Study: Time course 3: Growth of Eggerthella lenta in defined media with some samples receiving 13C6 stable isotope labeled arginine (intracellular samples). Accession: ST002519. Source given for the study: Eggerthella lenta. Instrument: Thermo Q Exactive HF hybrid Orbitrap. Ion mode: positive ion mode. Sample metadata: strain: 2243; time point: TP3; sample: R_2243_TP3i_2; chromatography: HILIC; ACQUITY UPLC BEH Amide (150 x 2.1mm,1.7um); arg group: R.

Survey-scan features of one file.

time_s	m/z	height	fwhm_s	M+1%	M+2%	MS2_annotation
66	326.2542	1.5e6	1	-	-
66	700.4857	1.3e6	3	75	-
66	200.1647	1.2e6	3	-	-
66	736.5145	9.4e5	2	89	-
66	678.4737	9.4e5	3	-	-
66	732.5475	8.9e5	3	-	-
66	152.1071	8.2e5	3	-	-
66	714.5013	6.7e5	2	88	-
66	251.1858	9.5e6	2	12	-
66	341.2805	6.2e6	1	21	-	CUDA (internal standard), C19H36N2O3 [M+H]+
66	448.3384	1.7e6	2	51	-
66	296.2437	1.5e6	2	-	-
66	766.5250	1.4e6	2	89	-
66	722.4988	1.2e6	3	74	-
66	810.5509	1.0e6	2	90	-
66	470.3514	1.0e6	2	54	-
66	781.0425	8.3e5	2	-	-
66	372.3480	7.4e5	3	-	-
67	256.3003	2.6e7	2	18	-	C17H38N+
67	298.3474	2.0e7	2	20	-	C20H44N+
67	304.3004	1.2e7	2	19	-
67	270.3160	1.1e7	2	17	-
67	332.3318	9.9e6	2	24	-
67	244.1912	8.1e6	3	14	-
67	194.1180	7.7e6	2	12	-
67	326.3787	7.2e6	2	22	-
67	226.1806	5.4e6	2	11	-
67	235.1908	4.8e6	3	12	-
67	172.1335	3.6e6	2	9	-
67	216.1960	2.4e6	2	-	-
67	193.1438	2.3e6	3	-	-
67	230.2481	1.9e6	2	-	-
67	289.2491	1.8e6	2	-	-
67	238.2017	1.8e6	2	-	-
67	360.3629	1.8e6	2	-	-
67	284.3317	1.6e6	2	-	-
67	388.3427	1.4e6	2	-	-
67	403.1355	1.3e6	2	-	-
67	217.1913	1.3e6	2	-	-
67	788.5383	1.3e6	2	89	-
67	102.0915	1.2e6	2	-	-
67	441.3305	1.1e6	2	45	-
67	802.5538	9.9e5	2	-	-
67	352.2335	9.0e5	2	-	-
67	109.1014	9.0e5	2	-	-
67	426.3252	8.8e5	2	38	-
67	186.1492	8.4e5	9	-	-
67	386.3269	8.2e5	2	-	-
67	463.3433	7.9e5	2	-	-
67	258.2795	7.3e5	2	-	-
67	178.1078	7.0e5	2	-	-
67	832.5644	6.7e5	2	121	-
67	381.3119	6.7e5	2	-	-
67	419.3173	6.7e5	2	-	-
67	98.5122	5.7e6	3	-	-
67	110.0202	2.7e6	2	-	-
67	181.9885	1.1e6	58	-	-
67	89.5069	1.0e6	3	-	-
67	124.0871	7.1e5	196	-	-
67	209.1384	6.6e5	2	-	-
68	214.0898	3.7e8	12	11	4
68	141.9588	6.3e7	5	-	-
68	182.9854	5.0e7	52	4	-
68	231.1165	2.3e7	9	10	4
68	158.0272	1.6e7	9	6	4
68	198.1855	1.4e7	346	12	-
68	118.0653	1.1e7	8	7	2
68	141.0007	7.5e6	11	5	4
68	180.9900	3.0e6	52	6	13
68	212.0745	2.2e6	6	12	54
68	302.2695	1.9e6	2	-	-
68	77.0390	1.8e6	9	6	-
68	163.1331	1.6e6	9	-	-
68	118.0864	1.4e6	9	-	-
68	116.0708	1.0e6	9	-	-
68	230.1757	8.9e5	2	-	-
68	226.0839	8.5e5	2	-	-
68	221.1748	8.1e5	2	-	-
69	196.1698	3.3e7	349	-	-	C12H22NO+
69	166.0866	1.2e6	5	-	-	Phenylalanine, C9H11NO2 [M+H]+
69	88.0758	1.8e7	4	5	-
70	100.0758	3.6e6	8	-	-
70	97.9689	1.3e7	4	-	-
71	154.1228	1.3e6	2	-	-
71	396.9034	1.1e6	4	-	-
71	250.9730	8.6e5	3	-	-
72	108.0809	1.1e6	3	-	-	C7H10N+
72	326.9205	7.4e5	10	-	-
73	141.9588	5.7e7	8	-	-
73	328.9158	5.8e6	10	11	-
73	199.9755	1.2e6	8	-	-
73	318.7925	8.2e5	6	9	-
74	144.9823	3.1e7	5	-	-
74	146.9805	1.5e7	6	-	-
74	138.9956	4.8e6	38	5	-
74	139.9881	2.3e6	55	-	-
74	273.0324	2.0e6	2	-	-
74	377.9362	1.3e6	1	-	-
74	359.8190	1.1e6	5	12	-
74	212.1649	6.6e5	4	14	-
